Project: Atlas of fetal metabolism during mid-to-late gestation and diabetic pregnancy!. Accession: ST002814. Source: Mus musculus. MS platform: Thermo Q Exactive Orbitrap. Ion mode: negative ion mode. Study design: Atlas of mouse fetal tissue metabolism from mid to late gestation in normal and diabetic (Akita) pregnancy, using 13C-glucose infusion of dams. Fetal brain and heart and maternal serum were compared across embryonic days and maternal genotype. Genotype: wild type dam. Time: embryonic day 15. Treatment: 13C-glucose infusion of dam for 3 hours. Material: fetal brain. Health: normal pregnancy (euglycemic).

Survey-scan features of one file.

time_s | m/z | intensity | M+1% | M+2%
405 | 184.0801 | 4.5e4 | - | -
405 | 88.0023 | 4.5e4 | - | -
405 | 390.9793 | 4.4e4 | - | -
405 | 269.0135 | 4.3e4 | - | -
405 | 332.0733 | 4.3e4 | - | -
405 | 381.0824 | 4.3e4 | - | -
405 | 282.1090 | 4.3e4 | - | -
405 | 293.9955 | 3.9e4 | - | -
405 | 285.0441 | 3.7e4 | - | -
405 | 379.0137 | 3.3e4 | - | -
405 | 229.0303 | 2.9e4 | - | -
405 | 94.9911 | 2.7e4 | - | -
405 | 215.0547 | 2.7e4 | - | -
408 | 193.0117 | 2.3e5 | - | -
408 | 118.0632 | 2.2e5 | - | -
408 | 118.0345 | 1.9e5 | - | -
408 | 170.9951 | 1.9e5 | - | -
408 | 381.0291 | 1.6e5 | - | -
408 | 244.0215 | 1.2e5 | - | -
408 | 178.0049 | 1.0e5 | - | -
408 | 247.0390 | 9.9e4 | - | -
408 | 300.0003 | 9.7e4 | - | -
408 | 158.0417 | 9.5e4 | - | -
408 | 131.0444 | 9.4e4 | - | -
408 | 311.1070 | 9.3e4 | - | -
408 | 274.1759 | 8.0e4 | - | -
408 | 270.0275 | 8.0e4 | - | -
408 | 247.0489 | 7.7e4 | - | -
408 | 263.0870 | 7.1e4 | - | -
408 | 318.0106 | 6.6e4 | - | -
408 | 216.0495 | 6.6e4 | - | -
408 | 206.0475 | 6.1e4 | - | -
408 | 339.0721 | 5.5e4 | - | -
408 | 321.0467 | 4.9e4 | - | -
408 | 132.0648 | 4.8e4 | - | -
408 | 140.0311 | 4.4e4 | - | -
408 | 344.1080 | 4.1e4 | - | -
408 | 363.0205 | 4.0e4 | - | -
408 | 222.0231 | 3.8e4 | - | -
408 | 482.1144 | 3.8e4 | - | -
408 | 382.9934 | 3.7e4 | - | -
408 | 229.0816 | 3.4e4 | - | -
408 | 232.9230 | 3.3e4 | - | -
408 | 329.1225 | 3.3e4 | - | -
408 | 202.0819 | 3.2e4 | - | -
408 | 371.1342 | 2.7e4 | - | -
408 | 72.9914 | 2.5e4 | - | -
408 | 211.9846 | 2.2e4 | - | -
411 | 292.0147 | 2.2e5 | - | -
411 | 376.9999 | 2.0e5 | - | -
411 | 72.0074 | 2.0e5 | - | -
411 | 87.0070 | 2.0e5 | - | -
411 | 74.0231 | 1.9e5 | - | -
411 | 276.0934 | 1.6e5 | - | -
411 | 201.0695 | 1.4e5 | - | -
411 | 395.0103 | 1.3e5 | - | -
411 | 198.0595 | 1.3e5 | 24 | -
411 | 116.9267 | 1.2e5 | - | -
411 | 136.8898 | 1.2e5 | - | -
411 | 369.0141 | 9.6e4 | - | -
411 | 391.1338 | 8.7e4 | - | -
411 | 328.1229 | 8.3e4 | - | -
411 | 377.1281 | 8.1e4 | - | -
411 | 384.1172 | 7.5e4 | - | -
411 | 177.0388 | 7.2e4 | - | -
411 | 245.0936 | 6.8e4 | - | -
411 | 405.0862 | 6.6e4 | - | -
411 | 245.0056 | 6.5e4 | - | -
411 | 119.0464 | 6.3e4 | - | -
411 | 114.0291 | 5.9e4 | - | -
411 | 226.9599 | 5.8e4 | - | -
411 | 300.1187 | 5.7e4 | - | -
411 | 134.0440 | 4.9e4 | - | -
411 | 182.0205 | 4.7e4 | - | -
411 | 174.0067 | 4.6e4 | - | -
411 | 376.0036 | 4.5e4 | - | -
411 | 135.8929 | 4.5e4 | - | -
411 | 209.0650 | 4.4e4 | - | -
411 | 331.0700 | 3.8e4 | - | -
411 | 373.0966 | 3.6e4 | - | -
411 | 179.0176 | 3.0e4 | - | -
411 | 184.9881 | 2.9e4 | - | -
411 | 191.0374 | 2.4e4 | - | -
411 | 191.0886 | 2.1e4 | - | -
414 | 195.0798 | 2.2e5 | - | -
414 | 195.0202 | 1.9e5 | - | -
414 | 118.0642 | 1.6e5 | - | -
414 | 309.0923 | 1.6e5 | - | -
414 | 195.1218 | 1.3e5 | - | -
414 | 431.1016 | 1.2e5 | - | -
414 | 256.0481 | 1.2e5 | - | -
414 | 149.0436 | 1.0e5 | - | -
414 | 118.0532 | 9.0e4 | - | -
414 | 433.1104 | 8.8e4 | - | -
414 | 357.0655 | 7.2e4 | - | -
414 | 398.0964 | 7.2e4 | - | -
414 | 298.1127 | 6.9e4 | - | -
414 | 449.1122 | 6.9e4 | - | -
414 | 405.1234 | 6.1e4 | - | -
414 | 386.0919 | 6.0e4 | - | -
414 | 395.0615 | 5.3e4 | - | -
414 | 383.0985 | 5.2e4 | - | -
414 | 130.0128 | 4.5e4 | - | -
414 | 413.1083 | 4.4e4 | - | -
414 | 375.1124 | 3.5e4 | - | -
414 | 221.0652 | 3.3e4 | - | -
417 | 190.0305 | 2.0e5 | - | -
417 | 443.1187 | 1.8e5 | - | -
417 | 521.0302 | 1.7e5 | - | -
417 | 314.0171 | 1.5e5 | - | -
417 | 118.0353 | 1.5e5 | - | -
417 | 118.0833 | 1.2e5 | - | -
417 | 369.0652 | 7.8e4 | - | -
417 | 302.0712 | 7.7e4 | - | -
417 | 334.0796 | 7.1e4 | - | -
417 | 366.1191 | 6.5e4 | - | -
417 | 341.0704 | 6.4e4 | - | -
417 | 194.9746 | 5.2e4 | - | -
417 | 585.1211 | 5.0e4 | - | -
417 | 143.0332 | 4.3e4 | - | -
420 | 320.0636 | 2.3e5 | - | -
420 | 306.0847 | 1.4e5 | - | -
420 | 231.0971 | 9.9e4 | - | -
420 | 183.0283 | 7.7e4 | - | -
420 | 187.0706 | 3.0e4 | - | -
424 | 168.0413 | 8.7e4 | - | -
427 | 999.1048 | 2.0e5 | - | -
427 | 90.0447 | 1.3e5 | - | -
427 | 207.9881 | 1.0e5 | - | -
427 | 254.0325 | 8.9e4 | - | -
427 | 93.9705 | 5.2e4 | - | -
427 | 197.9738 | 4.4e4 | - | -
429 | 304.0690 | 2.0e5 | 25 | -
429 | 167.9954 | 1.3e5 | - | -
429 | 299.0996 | 1.2e5 | - | -
429 | 334.0432 | 1.1e5 | - | -
429 | 756.1494 | 9.9e4 | - | -
429 | 253.0121 | 8.8e4 | - | -
429 | 149.9849 | 7.8e4 | - | -
429 | 881.1616 | 7.4e4 | - | -
429 | 310.0894 | 7.2e4 | - | -
429 | 242.0782 | 6.4e4 | - | -
429 | 126.9982 | 6.3e4 | - | -
429 | 396.0162 | 6.0e4 | - | -
429 | 366.0846 | 5.8e4 | - | -
429 | 503.0405 | 5.0e4 | - | -
432 | 249.1255 | 1.8e5 | - | -
432 | 88.0292 | 1.6e5 | - | -
432 | 248.9148 | 1.6e5 | - | -
432 | 880.1453 | 1.5e5 | - | -
432 | 128.0057 | 1.2e5 | - | -
432 | 226.0469 | 1.1e5 | - | -
432 | 106.9789 | 9.6e4 | - | -
432 | 376.0301 | 9.1e4 | - | -
432 | 81.9511 | 8.9e4 | - | -
432 | 126.0385 | 8.7e4 | - | -
432 | 125.9637 | 8.6e4 | - | -
432 | 88.0468 | 7.0e4 | - | -
432 | 912.1259 | 6.4e4 | - | -
432 | 757.1274 | 6.0e4 | - | -
432 | 78.9569 | 5.1e4 | - | -
432 | 184.9319 | 4.3e4 | - | -
435 | 112.9859 | 2.0e5 | - | -
435 | 632.1129 | 1.5e5 | - | -
435 | 278.9969 | 1.4e5 | - | -
435 | 363.0720 | 1.3e5 | - | -
435 | 761.1860 | 1.3e5 | - | -
435 | 182.9356 | 1.2e5 | - | -
435 | 423.0930 | 9.9e4 | - | -
435 | 236.0033 | 9.5e4 | - | -
435 | 299.9827 | 6.6e4 | - | -
435 | 128.0005 | 4.7e4 | - | -
435 | 302.0986 | 4.4e4 | - | -
435 | 173.0436 | 4.4e4 | - | -
435 | 73.5666 | 3.0e4 | - | -
438 | 375.0353 | 1.9e5 | - | -
438 | 130.0439 | 1.9e5 | - | -
438 | 88.0166 | 1.8e5 | - | -
438 | 425.0519 | 1.4e5 | - | -
438 | 402.1621 | 1.0e5 | - | -
438 | 886.1996 | 9.9e4 | - | -
438 | 432.1256 | 9.6e4 | - | -
438 | 145.0487 | 9.4e4 | - | -
438 | 182.8971 | 6.9e4 | - | -
438 | 918.1822 | 3.4e4 | - | -
441 | 174.9910 | 2.2e5 | - | -
441 | 277.0572 | 2.2e5 | - | -
441 | 131.0573 | 2.1e5 | - | -
441 | 299.0304 | 2.1e5 | - | -
441 | 238.0189 | 1.5e5 | - | -
441 | 113.0225 | 1.5e5 | - | -
441 | 71.0122 | 1.5e5 | - | -
441 | 337.0872 | 1.5e5 | - | -
441 | 321.1035 | 1.2e5 | - | -
441 | 392.1987 | 1.2e5 | - | -
441 | 128.0528 | 1.2e5 | - | -
441 | 556.1199 | 1.0e5 | - | -
441 | 145.1057 | 9.6e4 | - | -
441 | 767.2414 | 8.9e4 | - | -
441 | 382.0606 | 8.7e4 | - | -
441 | 322.0873 | 8.2e4 | - | -
441 | 89.0357 | 7.5e4 | - | -
441 | 201.0192 | 7.4e4 | - | -
441 | 413.1541 | 6.7e4 | - | -
441 | 300.0958 | 6.3e4 | - | -
441 | 357.0253 | 5.9e4 | - | -
441 | 347.0235 | 5.0e4 | - | -
445 | 145.0790 | 2.3e5 | - | -
445 | 152.0423 | 1.9e5 | - | -
445 | 276.1297 | 1.8e5 | - | -
445 | 145.0542 | 1.8e5 | - | -
445 | 88.0416 | 1.7e5 | - | -
445 | 130.0554 | 1.6e5 | - | -
445 | 145.0422 | 1.5e5 | - | -
445 | 304.0769 | 1.5e5 | - | -
445 | 88.0412 | 1.5e5 | - | -
445 | 562.1752 | 1.4e5 | - | -
445 | 145.0653 | 1.3e5 | - | -
445 | 130.0644 | 1.3e5 | - | -
445 | 319.0765 | 1.2e5 | - | -
445 | 95.9784 | 1.2e5 | - | -
445 | 366.0658 | 1.1e5 | - | -
445 | 522.0847 | 1.1e5 | - | -
445 | 341.1480 | 9.4e4 | - | -
445 | 113.0532 | 8.2e4 | - | -
445 | 228.0796 | 8.2e4 | - | -
445 | 131.0331 | 8.0e4 | - | -
445 | 310.1238 | 7.4e4 | - | -
445 | 311.0605 | 6.9e4 | - | -
445 | 202.0705 | 6.2e4 | - | -
445 | 283.1122 | 5.6e4 | - | -
445 | 773.2955 | 5.5e4 | - | -
445 | 298.1116 | 5.4e4 | - | -
445 | 88.0439 | 5.4e4 | - | -
448 | 175.0069 | 2.3e5 | - | -
448 | 146.0573 | 2.0e5 | - | -
448 | 88.0491 | 1.3e5 | - | -
448 | 130.0781 | 1.2e5 | - | -
448 | 73.5676 | 1.1e5 | - | -
448 | 808.1678 | 1.0e5 | - | -
448 | 83.0121 | 9.2e4 | - | -
448 | 129.0562 | 8.2e4 | - | -
448 | 349.0639 | 7.0e4 | - | -
448 | 350.9858 | 6.5e4 | - | -
448 | 125.0161 | 6.3e4 | - | -
448 | 687.1894 | 5.7e4 | - | -
448 | 88.0613 | 5.5e4 | - | -
448 | 163.0593 | 4.7e4 | - | -
448 | 193.0340 | 4.7e4 | - | -
448 | 110.0066 | 4.4e4 | - | -
451 | 145.0406 | 2.4e5 | - | -
451 | 175.0380 | 2.3e5 | - | -
451 | 365.1333 | 1.4e5 | - | -
451 | 167.0417 | 1.2e5 | - | -
451 | 121.0390 | 1.2e5 | - | -
451 | 96.9757 | 8.0e4 | - | -
451 | 667.1151 | 7.9e4 | - | -
451 | 838.1279 | 7.7e4 | - | -
451 | 150.0769 | 7.6e4 | - | -
451 | 341.0493 | 5.1e4 | - | -
451 | 73.6790 | 3.0e4 | - | -
454 | 175.0542 | 2.0e5 | - | -
454 | 378.0705 | 1.5e5 | - | -
454 | 253.0007 | 1.2e5 | - | -
454 | 321.1285 | 8.6e4 | - | -
454 | 196.0271 | 6.5e4 | - | -
454 | 145.0840 | 5.0e4 | - | -
457 | 471.1022 | 1.7e5 | - | -
457 | 401.0549 | 1.6e5 | - | -
457 | 220.0720 | 1.1e5 | - | -
457 | 221.0753 | 1.1e5 | - | -
457 | 369.0545 | 8.8e4 | - | -
457 | 322.0193 | 8.6e4 | - | -
457 | 339.0828 | 5.3e4 | - | -
457 | 394.0967 | 5.0e4 | - | -
457 | 145.0965 | 4.2e4 | - | -
457 | 130.9974 | 3.7e4 | - | -
460 | 337.0759 | 2.0e5 | - | -
460 | 219.0685 | 1.0e5 | - | -
460 | 393.0462 | 8.8e4 | - | -
460 | 339.0614 | 8.6e4 | - | -
460 | 265.0188 | 4.5e4 | - | -
460 | 94.9897 | 3.3e4 | - | -
460 | 182.9286 | 3.2e4 | - | -
460 | 182.9788 | 2.8e4 | - | -
463 | 151.0604 | 2.3e5 | - | -
463 | 324.0829 | 2.2e5 | 34 | -
463 | 313.1266 | 2.1e5 | - | -
463 | 264.1075 | 1.9e5 | - | -
463 | 323.0795 | 1.7e5 | - | -
463 | 444.1696 | 1.5e5 | - | -
463 | 263.0079 | 1.3e5 | - | -
463 | 147.0408 | 1.2e5 | - | -
463 | 291.0758 | 7.1e4 | - | -
463 | 353.0707 | 7.0e4 | - | -
463 | 276.1086 | 5.8e4 | - | -
463 | 271.0592 | 5.2e4 | - | -
463 | 146.0299 | 4.9e4 | - | -
463 | 299.0230 | 4.9e4 | - | -
463 | 146.0181 | 4.7e4 | - | -
463 | 295.0919 | 4.3e4 | - | -
463 | 324.0920 | 3.6e4 | - | -
463 | 161.0550 | 3.5e4 | - | -
466 | 289.0689 | 2.3e5 | 24 | -
466 | 489.1395 | 1.7e5 | - | -
466 | 320.0603 | 1.6e5 | - | -
466 | 328.1261 | 1.4e5 | - | -
466 | 166.0161 | 1.1e5 | - | -
466 | 182.9709 | 8.6e4 | - | -
466 | 281.0435 | 7.2e4 | - | -
466 | 148.0981 | 7.0e4 | - | -
466 | 321.0639 | 6.9e4 | - | -
466 | 317.0859 | 6.5e4 | - | -
466 | 315.0791 | 6.3e4 | - | -
466 | 358.0887 | 5.6e4 | - | -
466 | 225.0978 | 5.2e4 | - | -
466 | 272.0873 | 4.3e4 | - | -
466 | 151.0111 | 2.5e4 | - | -
469 | 292.0663 | 1.4e5 | - | -
469 | 244.1020 | 1.3e5 | - | -
469 | 191.0649 | 1.2e5 | - | -
469 | 133.0503 | 1.2e5 | - | -
469 | 152.0003 | 8.3e4 | - | -
469 | 469.1232 | 7.9e4 | - | -
469 | 322.0670 | 7.4e4 | - | -
469 | 278.0503 | 6.6e4 | - | -
469 | 357.1319 | 6.0e4 | - | -
469 | 170.0444 | 6.0e4 | - | -
469 | 363.1062 | 5.7e4 | - | -
469 | 144.0648 | 5.6e4 | - | -
469 | 192.0683 | 5.4e4 | - | -
469 | 204.0498 | 5.0e4 | - | -
469 | 316.0823 | 4.9e4 | - | -
469 | 99.0433 | 4.0e4 | - | -
469 | 102.0430 | 3.7e4 | - | -
469 | 238.1070 | 3.2e4 | - | -
472 | 168.0262 | 2.2e5 | - | -
472 | 247.0919 | 1.9e5 | 23 | -
472 | 105.0643 | 1.9e5 | - | -
472 | 96.9778 | 1.8e5 | - | -
472 | 361.0996 | 1.4e5 | 40 | -
472 | 96.9707 | 1.4e5 | - | -
472 | 295.1039 | 1.1e5 | - | -
472 | 478.1689 | 9.6e4 | - | -
472 | 169.0293 | 9.6e4 | - | -
472 | 293.0976 | 9.3e4 | - | -
472 | 170.0325 | 9.0e4 | - | -
472 | 180.9503 | 8.4e4 | - | -
472 | 96.9931 | 8.0e4 | - | -
472 | 294.1006 | 7.4e4 | - | -
472 | 544.1641 | 7.2e4 | - | -
472 | 214.0798 | 6.6e4 | - | -
472 | 296.1072 | 5.6e4 | - | -
472 | 337.1263 | 4.9e4 | - | -
472 | 217.0570 | 4.4e4 | - | -
472 | 171.1011 | 3.9e4 | - | -
472 | 287.0997 | 3.4e4 | - | -
472 | 260.0874 | 2.7e4 | - | -
472 | 72.0074 | 2.5e4 | - | -
475 | 148.0446 | 2.0e5 | - | -
475 | 96.9570 | 2.0e5 | - | -
475 | 146.0313 | 1.9e5 | - | -
475 | 146.0901 | 1.8e5 | - | -
475 | 661.2341 | 1.5e5 | 55 | -
475 | 148.0458 | 1.4e5 | - | -
475 | 147.0423 | 1.3e5 | - | -
475 | 660.2303 | 1.2e5 | - | -
475 | 226.0469 | 1.1e5 | - | -
475 | 154.0254 | 1.1e5 | - | -
475 | 659.2271 | 1.1e5 | - | -
475 | 146.0534 | 1.0e5 | - | -
475 | 476.1625 | 1.0e5 | - | -
475 | 147.0003 | 9.7e4 | - | -
475 | 245.0550 | 9.4e4 | - | -
475 | 512.1745 | 9.4e4 | - | -
475 | 477.1654 | 8.4e4 | - | -
475 | 695.2396 | 8.4e4 | 62 | -
475 | 351.0920 | 7.3e4 | - | -
475 | 96.9608 | 6.9e4 | - | -
475 | 479.1720 | 6.4e4 | - | -
475 | 167.0332 | 6.1e4 | - | -
475 | 149.0330 | 6.1e4 | - | -
475 | 250.0916 | 6.0e4 | - | -
475 | 136.0405 | 5.8e4 | - | -
475 | 96.9627 | 5.3e4 | - | -
475 | 266.0398 | 4.8e4 | - | -
475 | 480.1754 | 4.8e4 | - | -
475 | 209.0680 | 4.6e4 | - | -
475 | 138.9784 | 4.1e4 | - | -
475 | 352.0956 | 3.6e4 | - | -
475 | 118.9498 | 3.5e4 | - | -
475 | 297.1103 | 3.2e4 | - | -
475 | 241.2157 | 3.0e4 | - | -
475 | 311.1672 | 2.5e4 | - | -
478 | 244.0154 | 2.3e5 | - | -
478 | 244.0681 | 1.9e5 | - | -
478 | 548.1875 | 1.7e5 | - | -
478 | 243.9571 | 1.2e5 | - | -
478 | 294.0494 | 1.1e5 | - | -
478 | 174.0595 | 9.1e4 | - | -
